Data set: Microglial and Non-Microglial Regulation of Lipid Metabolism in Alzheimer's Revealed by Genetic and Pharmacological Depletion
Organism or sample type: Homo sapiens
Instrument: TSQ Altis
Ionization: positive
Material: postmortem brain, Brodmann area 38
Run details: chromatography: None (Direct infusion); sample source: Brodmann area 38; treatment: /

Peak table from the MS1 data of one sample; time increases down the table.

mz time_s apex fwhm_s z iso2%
745.5 394 3.1e5 14 - -
641.6 394 2.9e5 5 - -
656.6 394 3.9e5 51 - -
700.9 394 2.9e5 10 - -
897.6 394 2.7e5 64 - -
660.7 395 3.5e5 10 - -
727.1 395 3.1e5 37 - -
940.7 395 2.9e5 8 - -
634.4 396 4.2e5 18 - -
659.7 396 3.7e5 29 - -
628.7 396 3.4e5 29 - -
750.0 396 3.3e5 12 - -
678.0 396 3.0e5 10 - -
600.8 396 2.8e5 6 - -
898.9 397 2.9e5 11 - -
746.0 397 2.9e5 7 - -
896.5 398 3.0e5 32 - -
986.6 398 2.7e5 40 - -
746.5 398 5.0e5 14 - -
720.4 398 4.0e5 13 - -
646.9 398 3.9e5 8 - -
666.9 398 3.7e5 17 - -
613.2 398 3.4e5 11 - -
687.4 398 3.1e5 79 - -
837.7 398 3.0e5 14 - -
750.7 399 4.6e5 22 - -
733.1 399 3.3e5 6 - -
858.8 399 2.9e5 12 - -
876.1 399 2.7e5 9 - -
601.6 401 3.1e5 4 - -
624.8 401 3.0e5 14 - -
711.5 402 5.6e5 65 - -
749.5 402 4.3e5 34 - -
652.1 402 3.8e5 23 - -
659.1 402 3.3e5 11 - -
671.1 402 3.2e5 16 - -
806.0 402 2.9e5 6 - -
690.0 402 2.8e5 15 - -
637.1 402 2.8e5 6 - -
876.9 402 2.7e5 12 - -
732.6 402 4.6e5 24 - -
660.3 402 3.6e5 11 - -
867.3 402 3.4e5 6 - -
854.8 402 3.4e5 11 - -
633.9 402 3.3e5 14 - -
683.9 402 3.0e5 6 - -
898.4 402 2.8e5 8 - -
914.7 403 3.8e5 10 - -
615.6 403 3.7e5 42 - -
644.5 403 3.3e5 47 - -
671.9 403 3.3e5 19 - -
633.4 403 3.1e5 6 - -
726.2 403 3.1e5 4 - -
643.4 403 3.1e5 23 - -
858.4 403 2.8e5 7 - -
746.7 404 6.6e5 4 - -
601.2 404 3.6e5 16 - -
666.4 404 3.6e5 47 - -
636.6 404 3.1e5 29 - -
616.5 404 3.1e5 18 - -
715.3 404 3.1e5 15 - -
637.9 404 3.0e5 9 - -
698.8 404 3.0e5 10 - -
651.6 405 5.4e5 39 - -
674.1 405 4.8e5 16 - -
704.4 405 3.8e5 5 - -
635.9 405 3.7e5 27 - -
923.5 405 3.0e5 8 1 -
929.6 406 3.7e5 21 - -
745.5 406 3.4e5 18 - -
750.3 406 4.2e5 8 1 -
673.3 406 3.4e5 15 - -
743.8 406 3.3e5 5 - -
603.6 406 3.1e5 28 - -
612.4 406 3.0e5 4 - -
627.5 407 3.8e5 4 - -
835.3 407 3.1e5 9 - -
777.8 408 4.2e5 12 - -
605.4 408 3.4e5 15 - -
635.2 408 3.3e5 24 - -
606.2 408 2.7e5 6 - -
614.1 408 2.7e5 6 - -
747.0 409 4.0e5 7 - -
629.7 409 3.8e5 10 - -
660.7 409 2.8e5 10 - -
825.6 409 2.8e5 10 - -
744.7 410 3.8e5 31 - -
957.9 410 2.8e5 4 - -
844.9 410 3.8e5 8 - -
807.2 410 3.3e5 6 - -
664.6 411 3.7e5 13 - -
707.1 411 3.3e5 18 - -
900.9 411 3.1e5 38 - -
859.1 412 2.9e5 3 - -
709.0 413 4.5e5 7 - -
646.9 413 3.6e5 5 - -
655.2 413 3.2e5 37 - -
914.2 414 3.7e5 6 - -
825.9 414 2.9e5 3 - -
614.5 416 3.3e5 42 - -
